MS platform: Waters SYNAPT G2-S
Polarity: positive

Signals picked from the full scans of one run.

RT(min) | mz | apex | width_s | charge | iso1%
2.03 | 638.392 | 2.1e3 | 11 | - | -
2.03 | 633.427 | 1.8e3 | 8 | - | -
2.06 | 721.495 | 4.6e3 | 29 | - | -
2.06 | 463.264 | 2.6e3 | 49 | - | -
2.06 | 792.700 | 2.3e3 | 15 | - | -
2.06 | 1051.627 | 2.0e3 | 6 | - | -
2.06 | 969.638 | 1.8e3 | 7 | - | -
2.08 | 831.489 | 5.1e3 | 9 | 2 | 52
2.08 | 155.974 | 4.7e3 | 9 | - | -
2.08 | 1073.634 | 3.0e3 | 8 | - | -
2.08 | 815.504 | 3.0e3 | 7 | - | -
2.08 | 831.741 | 3.0e3 | 5 | - | -
2.08 | 1066.651 | 2.6e3 | 4 | - | -
2.08 | 664.815 | 2.5e3 | 6 | - | -
2.08 | 655.808 | 2.3e3 | 8 | - | -
2.08 | 1094.945 | 2.2e3 | 5 | - | -
2.08 | 798.722 | 2.2e3 | 7 | - | -
2.08 | 341.395 | 1.9e3 | 12 | - | -
2.08 | 1058.286 | 1.8e3 | 23 | 3 | 120
2.08 | 849.767 | 1.8e3 | 8 | - | -
2.08 | 517.345 | 1.7e3 | 6 | - | -
2.09 | 826.512 | 4.3e3 | 11 | - | -
2.09 | 826.260 | 3.8e3 | 8 | 2 | 62
2.09 | 804.492 | 3.7e3 | 9 | - | -
2.09 | 1117.652 | 3.6e3 | 6 | - | -
2.09 | 815.247 | 3.3e3 | 9 | - | -
2.09 | 1095.666 | 3.3e3 | 5 | - | -
2.09 | 664.613 | 3.1e3 | 7 | - | -
2.09 | 820.485 | 3.1e3 | 9 | - | -
2.09 | 804.246 | 3.0e3 | 5 | - | -
2.09 | 836.999 | 3.0e3 | 4 | - | -
2.09 | 814.987 | 2.4e3 | 5 | - | -
2.09 | 656.009 | 2.2e3 | 6 | - | -
2.09 | 1131.641 | 1.8e3 | 4 | - | -
2.09 | 659.476 | 1.8e3 | 16 | - | -
2.11 | 848.518 | 6.4e3 | 8 | - | -
2.11 | 820.733 | 5.0e3 | 20 | 1 | 44
2.11 | 848.270 | 4.8e3 | 8 | 2 | 107
2.11 | 853.752 | 4.4e3 | 6 | - | -
2.11 | 1102.979 | 3.2e3 | 8 | - | -
